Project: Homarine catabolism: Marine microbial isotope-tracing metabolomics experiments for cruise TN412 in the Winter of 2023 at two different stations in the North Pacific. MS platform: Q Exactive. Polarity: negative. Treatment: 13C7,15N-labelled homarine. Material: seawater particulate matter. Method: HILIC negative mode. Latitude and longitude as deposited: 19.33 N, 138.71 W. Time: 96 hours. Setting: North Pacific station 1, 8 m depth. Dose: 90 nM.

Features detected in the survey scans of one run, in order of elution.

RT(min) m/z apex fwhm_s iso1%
11.18 148.064 2.7e4 9 -
11.18 144.991 2.4e4 25 -
11.18 102.019 2.3e4 21 -
11.18 130.924 2.0e4 27 -
11.18 121.081 9.5e3 8 -
11.19 166.075 1.3e5 8 -
11.19 122.085 5.3e4 10 -
11.19 106.922 5.1e4 12 -
11.19 250.049 3.9e4 38 -
11.19 172.007 3.5e4 34 -
11.19 165.078 2.6e4 10 -
11.19 162.061 2.5e4 9 -
11.19 100.970 2.3e4 20 -
11.19 543.494 2.1e4 8 -
11.19 162.839 2.1e4 8 -
11.19 61.978 1.9e4 17 -
11.21 117.018 1.3e5 28 -
11.21 203.056 1.1e5 8 -
11.21 303.980 4.9e4 11 -
11.21 460.993 2.9e4 14 -
11.21 299.986 2.7e4 11 -
11.21 358.981 2.2e4 7 -
11.21 111.019 1.8e4 17 -
11.21 162.982 1.7e4 25 -
11.21 498.992 1.5e4 7 -
11.21 100.003 1.2e4 8 -
11.23 89.969 2.3e5 13 -
11.23 193.979 2.3e5 14 -
11.23 125.945 8.1e4 19 -
11.23 108.919 5.8e4 11 -
11.23 328.485 5.8e4 10 -
11.23 246.983 4.0e4 12 -
11.23 185.010 3.4e4 18 -
11.23 694.668 2.5e4 20 -
11.23 327.486 2.5e4 11 -
11.23 498.325 2.1e4 7 -
11.23 490.490 2.0e4 8 -
11.23 176.952 1.5e4 9 -
11.23 785.003 1.4e4 7 -
11.23 542.494 1.2e4 9 -
11.23 488.493 1.2e4 6 -
11.24 197.973 1.5e5 14 -
11.24 123.948 7.0e4 18 -
11.24 330.482 5.4e4 10 -
11.24 354.986 4.4e4 10 -
11.24 355.985 3.9e4 8 -
11.24 131.034 3.4e4 31 -
11.24 836.011 3.3e4 8 51
11.24 837.340 3.2e4 5 -
11.24 464.987 3.0e4 9 -
11.24 695.334 2.9e4 8 -
11.24 409.987 2.9e4 12 -
11.24 694.002 2.8e4 12 -
11.24 597.496 2.6e4 4 -
11.24 696.666 2.4e4 8 -
11.24 838.673 2.3e4 13 -
11.24 839.338 2.3e4 12 -
11.24 676.998 2.0e4 9 -
11.24 621.999 1.8e4 8 -
11.24 624.996 1.8e4 5 -
11.24 146.966 1.6e4 7 -
11.24 332.479 1.6e4 8 -
11.24 132.922 1.3e4 7 -
11.24 96.008 9.9e3 4 -
11.26 144.969 1.2e5 13 -
11.26 301.983 6.5e4 10 -
11.26 329.483 6.0e4 14 -
11.26 250.977 4.5e4 11 -
11.26 199.970 4.2e4 11 -
11.26 91.966 4.0e4 11 -
11.26 62.984 3.9e4 25 -
11.26 103.003 2.8e4 17 -
11.26 305.977 2.8e4 7 -
11.26 127.943 2.7e4 12 -
11.26 840.003 2.6e4 8 -
11.26 288.104 2.4e4 9 -
11.26 357.982 2.3e4 8 -
11.26 696.000 2.1e4 13 -
11.26 407.989 2.1e4 7 -
11.26 517.990 2.1e4 9 -
11.26 461.992 2.1e4 12 -
11.26 463.989 2.0e4 16 -
11.26 489.491 1.8e4 8 -
11.26 697.331 1.7e4 6 -
11.26 382.486 1.7e4 9 -
11.26 194.988 1.2e4 12 -
11.26 112.922 1.0e4 7 -
11.27 356.983 4.6e4 8 -
11.27 462.990 3.8e4 12 -
11.27 515.994 2.9e4 11 -
11.27 99.969 2.8e4 32 -
11.27 623.997 2.2e4 9 -
11.27 383.485 1.9e4 8 -
11.27 411.984 1.7e4 9 -
11.27 596.497 1.7e4 8 -
11.27 353.988 1.1e4 8 -
11.29 97.972 7.4e4 39 -
11.29 286.107 6.5e4 12 -
11.29 331.480 3.0e4 10 -
11.29 137.024 1.6e4 25 -
